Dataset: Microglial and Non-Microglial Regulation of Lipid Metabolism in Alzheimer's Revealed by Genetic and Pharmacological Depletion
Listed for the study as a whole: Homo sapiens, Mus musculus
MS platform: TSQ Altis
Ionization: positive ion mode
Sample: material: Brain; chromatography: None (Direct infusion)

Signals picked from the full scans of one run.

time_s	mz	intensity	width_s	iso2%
321	887.4	3.0e5	8	-
321	628.0	2.9e5	24	-
322	717.3	3.9e5	21	-
322	880.5	3.6e5	28	-
322	721.0	3.5e5	16	-
322	952.9	3.3e5	16	-
322	725.9	3.0e5	13	-
322	664.0	2.9e5	34	-
322	942.7	2.8e5	6	-
322	997.0	2.1e5	6	-
322	983.9	1.9e5	13	-
323	881.0	3.5e5	20	-
323	660.9	3.4e5	22	-
323	703.4	3.2e5	26	-
323	897.0	3.1e5	19	-
323	632.5	3.0e5	13	-
323	645.4	3.0e5	11	-
323	964.9	2.9e5	15	-
323	882.1	3.2e5	12	-
323	936.7	2.9e5	16	-
323	943.3	2.9e5	9	-
323	667.5	2.6e5	13	-
324	913.1	3.8e5	13	-
324	961.7	3.8e5	15	-
324	951.1	3.2e5	19	-
324	859.3	2.9e5	10	-
324	903.9	2.9e5	4	-
324	940.0	2.7e5	9	-
325	949.5	3.8e5	12	-
325	914.9	3.3e5	4	-
325	715.1	3.2e5	30	-
325	705.9	2.9e5	13	-
326	734.9	4.0e5	16	-
326	872.1	3.4e5	21	-
326	959.8	3.3e5	26	-
326	663.2	3.2e5	8	-
326	688.5	3.1e5	9	-
326	922.3	3.1e5	18	-
326	876.8	3.0e5	7	-
326	601.8	2.4e5	10	-
327	632.9	3.5e5	270	-
327	912.3	3.3e5	14	-
327	715.7	3.3e5	28	-
327	960.2	3.3e5	8	-
327	824.9	3.1e5	7	-
327	865.0	2.8e5	22	-
327	697.8	2.5e5	10	-
327	785.9	2.4e5	9	-
327	633.4	3.6e5	28	-
327	703.0	3.2e5	7	-
327	891.9	3.2e5	8	-
327	613.6	2.5e5	7	-
327	907.9	2.3e5	3	-
328	832.2	4.1e5	7	-
328	746.1	4.0e5	9	-
328	876.3	3.1e5	21	-
328	847.0	3.0e5	9	-
328	660.3	3.0e5	32	-
328	612.3	2.5e5	10	-
330	870.7	4.0e5	8	-
330	647.0	3.7e5	76	-
330	874.3	3.5e5	8	-
330	704.9	3.3e5	9	-
330	970.8	3.3e5	7	-
330	648.2	2.9e5	12	-
331	750.2	4.0e5	12	-
331	639.5	3.7e5	16	-
331	643.5	3.6e5	18	-
331	664.4	3.2e5	34	-
331	701.9	3.2e5	18	-
331	665.7	2.7e5	20	-
331	934.1	2.6e5	17	-
331	656.0	2.6e5	18	-
331	995.2	2.4e5	11	-
331	709.7	2.2e5	5	-
331	914.5	4.0e5	22	-
331	663.4	3.8e5	11	-
331	871.6	3.6e5	6	-
331	872.7	3.4e5	47	-
331	951.1	3.2e5	9	-
331	649.3	3.0e5	10	-
331	620.7	2.7e5	12	-
332	909.3	3.7e5	64	-
332	885.3	3.4e5	24	-
332	608.8	3.3e5	17	-
332	653.8	3.1e5	3	-
332	625.5	2.7e5	10	-
332	977.1	2.3e5	6	-
333	673.3	3.7e5	15	-
333	691.2	3.3e5	27	-
333	898.4	3.3e5	25	-
333	616.0	3.0e5	19	-
333	955.7	2.7e5	10	-
333	984.3	2.5e5	18	-
334	729.8	3.6e5	10	-
334	661.2	3.6e5	16	-
334	667.5	3.3e5	8	-
334	630.4	3.2e5	16	-
334	940.2	3.1e5	12	-
334	967.1	2.9e5	21	-
334	626.6	2.7e5	6	-
335	858.4	4.0e5	77	-
335	944.0	4.0e5	28	-
335	888.8	3.7e5	36	-
335	824.0	3.5e5	15	-
335	709.3	3.4e5	26	-
335	686.7	3.1e5	10	-
335	689.7	2.6e5	20	-
335	892.4	3.8e5	5	-
335	843.0	3.6e5	13	-
335	894.7	3.5e5	23	-
335	825.9	3.3e5	9	-
335	703.8	3.3e5	10	-
335	917.0	3.2e5	14	-
335	914.9	3.1e5	6	-
335	673.7	3.1e5	24	-
335	961.5	3.0e5	10	-
336	656.4	3.8e5	5	-
336	655.7	3.3e5	22	-
336	672.5	3.3e5	38	-
336	744.7	3.3e5	6	-
336	881.2	3.2e5	6	-
336	826.8	3.1e5	13	-
336	955.2	3.0e5	26	-
336	965.4	2.8e5	26	-
337	629.3	3.7e5	16	-
337	876.6	3.2e5	6	-
337	862.1	2.7e5	9	-
337	878.9	2.7e5	15	-
338	850.8	3.6e5	6	-
338	911.5	3.6e5	51	-
338	882.8	3.2e5	7	-
338	936.8	3.2e5	14	-
338	640.4	3.1e5	11	-
338	871.2	3.0e5	5	-
339	749.1	3.9e5	26	-
339	915.9	3.7e5	10	-
339	676.1	3.3e5	62	-
339	612.6	2.7e5	14	-
339	661.7	2.7e5	5	-
339	971.1	2.6e5	5	-
339	632.2	4.0e5	55	-
339	859.3	4.0e5	18	-
339	888.3	3.4e5	19	-
339	899.0	3.3e5	6	-
339	918.8	3.2e5	25	-
339	670.8	2.5e5	6	-
340	997.9	3.6e5	16	-
340	957.9	3.4e5	10	-
340	889.9	3.2e5	12	-
340	632.4	3.1e5	8	-
340	941.3	3.0e5	17	-
340	611.9	2.6e5	7	-
341	658.5	4.0e5	16	-
341	726.6	3.6e5	19	-
341	674.1	3.1e5	30	-
341	908.8	2.8e5	9	-
341	881.8	2.7e5	10	-
342	744.3	3.9e5	17	-
342	601.4	3.8e5	11	-
342	704.2	3.7e5	22	-
342	688.3	3.5e5	16	-
342	846.2	3.3e5	8	-
342	992.4	3.1e5	51	-
342	917.4	2.8e5	14	-
342	912.0	2.6e5	5	-
342	729.9	2.4e5	9	-
343	871.6	3.8e5	35	-
343	610.0	3.5e5	12	-
343	638.7	3.4e5	9	-
343	732.0	3.2e5	4	-
343	629.8	3.2e5	14	-
343	919.6	3.0e5	30	-
343	865.2	3.0e5	14	-
343	956.7	3.0e5	17	-
343	957.2	2.9e5	14	-
343	690.6	4.1e5	21	-
343	707.2	3.9e5	19	-
343	720.9	3.6e5	30	-
343	687.2	3.5e5	36	-
343	673.3	3.1e5	13	-
343	953.8	3.1e5	30	-
343	926.9	3.0e5	10	-
343	979.1	2.9e5	5	-
343	973.7	2.7e5	6	-
343	988.8	2.5e5	26	-
344	882.4	3.3e5	19	-
344	648.9	3.3e5	34	-
344	666.0	3.3e5	42	-
344	925.1	3.2e5	22	-
344	968.7	2.5e5	26	-
344	707.9	2.2e5	9	-
345	624.7	3.2e5	30	-
345	868.7	3.2e5	8	-
345	677.9	3.2e5	26	-
345	938.5	3.1e5	47	-
345	923.7	2.9e5	10	-
345	649.9	2.8e5	7	-
345	993.8	2.6e5	23	-
346	663.1	3.4e5	22	-
